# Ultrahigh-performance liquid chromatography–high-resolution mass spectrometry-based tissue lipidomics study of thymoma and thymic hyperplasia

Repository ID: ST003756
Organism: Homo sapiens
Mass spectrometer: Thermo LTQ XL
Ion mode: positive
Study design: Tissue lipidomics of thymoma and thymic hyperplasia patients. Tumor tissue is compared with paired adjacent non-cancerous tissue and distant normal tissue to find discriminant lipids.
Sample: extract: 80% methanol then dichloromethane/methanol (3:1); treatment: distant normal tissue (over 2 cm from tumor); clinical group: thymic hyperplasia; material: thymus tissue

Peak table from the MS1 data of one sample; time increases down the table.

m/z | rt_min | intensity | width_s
458.402 | 14.11 | 3.5e3 | 9
212.150 | 14.11 | 3.4e3 | 58
429.371 | 14.12 | 7.3e3 | 5
275.212 | 14.12 | 5.1e3 | 32
800.644 | 14.12 | 4.7e3 | 7
966.080 | 14.12 | 3.6e3 | 9
429.441 | 14.12 | 3.6e3 | 12
835.666 | 14.12 | 3.4e3 | 35
384.402 | 14.12 | 3.2e3 | 13
224.957 | 14.12 | 3.1e3 | 18
384.321 | 14.14 | 5.3e3 | 34
384.380 | 14.14 | 4.0e3 | 45
408.336 | 14.14 | 3.1e3 | 40
338.319 | 14.16 | 4.7e3 | 31
146.117 | 14.16 | 3.0e3 | 105
166.086 | 14.16 | 2.8e3 | 13
124.039 | 14.18 | 3.2e3 | 16
198.293 | 14.19 | 1.0e4 | 6
488.393 | 14.19 | 5.7e3 | 15
782.605 | 14.19 | 4.8e3 | 26
516.425 | 14.19 | 4.5e3 | 35
813.725 | 14.19 | 2.6e3 | 6
338.328 | 14.21 | 1.0e4 | 18
430.419 | 14.21 | 5.1e3 | 38
782.647 | 14.21 | 2.8e3 | 7
384.371 | 14.23 | 7.2e3 | 31
430.398 | 14.23 | 4.2e3 | 53
409.017 | 14.23 | 3.3e3 | 52
766.664 | 14.23 | 3.0e3 | 4
368.425 | 14.24 | 8.3e3 | 43
429.364 | 14.24 | 6.9e3 | 8
486.470 | 14.24 | 4.7e3 | 24
523.599 | 14.24 | 4.7e3 | 55
891.884 | 14.24 | 4.3e3 | 11
383.337 | 14.24 | 4.1e3 | 12
200.169 | 14.24 | 3.6e3 | 8
274.018 | 14.24 | 3.6e3 | 29
151.096 | 14.24 | 3.5e3 | 79
657.587 | 14.24 | 3.1e3 | 10
783.609 | 14.24 | 3.0e3 | 40
922.289 | 14.24 | 2.9e3 | 13
453.387 | 14.24 | 2.8e3 | 53
330.264 | 14.24 | 2.7e3 | 75
685.537 | 14.26 | 2.2e4 | 8
701.510 | 14.26 | 1.9e4 | 8
810.680 | 14.26 | 8.4e3 | 8
339.328 | 14.26 | 3.7e3 | 9
618.280 | 14.26 | 3.3e3 | 5
312.363 | 14.26 | 3.0e3 | 37
384.305 | 14.26 | 3.0e3 | 15
800.614 | 14.28 | 5.9e3 | 8
842.660 | 14.28 | 5.8e3 | 13
384.385 | 14.28 | 4.6e3 | 11
384.312 | 14.28 | 4.2e3 | 34
1068.876 | 14.28 | 3.8e3 | 11
750.624 | 14.28 | 3.3e3 | 21
774.611 | 14.29 | 8.5e3 | 9
638.655 | 14.29 | 5.7e3 | 19
966.059 | 14.29 | 3.9e3 | 5
756.602 | 14.29 | 3.9e3 | 19
286.238 | 14.29 | 3.6e3 | 59
753.642 | 14.29 | 3.1e3 | 28
806.648 | 14.29 | 3.0e3 | 10
784.665 | 14.31 | 2.1e4 | 7
774.598 | 14.31 | 1.3e4 | 10
593.596 | 14.31 | 8.2e3 | 11
727.526 | 14.31 | 6.3e3 | 8
592.601 | 14.33 | 6.5e3 | 7
732.611 | 14.33 | 5.5e3 | 20
429.356 | 14.33 | 4.6e3 | 11
824.613 | 14.33 | 4.5e3 | 7
815.700 | 14.34 | 1.7e4 | 11
711.551 | 14.34 | 8.4e3 | 9
118.122 | 14.34 | 3.1e3 | 34
181.101 | 14.34 | 3.0e3 | 44
431.383 | 14.34 | 2.6e3 | 13
244.191 | 14.36 | 7.5e3 | 113
384.935 | 14.36 | 5.0e3 | 31
355.368 | 14.36 | 4.2e3 | 21
386.360 | 14.36 | 3.8e3 | 19
129.102 | 14.36 | 3.4e3 | 19
119.089 | 14.36 | 3.1e3 | 10
790.670 | 14.36 | 3.1e3 | 17
712.608 | 14.36 | 2.8e3 | 32
218.061 | 14.36 | 2.7e3 | 22
675.675 | 14.38 | 1.1e4 | 29
384.372 | 14.38 | 7.9e3 | 23
200.165 | 14.38 | 7.6e3 | 13
429.375 | 14.38 | 7.4e3 | 32
429.434 | 14.38 | 6.2e3 | 17
876.681 | 14.38 | 5.0e3 | 10
698.254 | 14.38 | 4.8e3 | 88
765.575 | 14.38 | 3.3e3 | 14
294.982 | 14.38 | 2.8e3 | 19
618.273 | 14.38 | 2.7e3 | 5
198.217 | 14.38 | 2.6e3 | 20
522.596 | 14.39 | 1.0e4 | 49
428.384 | 14.39 | 4.1e3 | 29
279.094 | 14.39 | 3.4e3 | 23
666.638 | 14.41 | 5.7e3 | 9
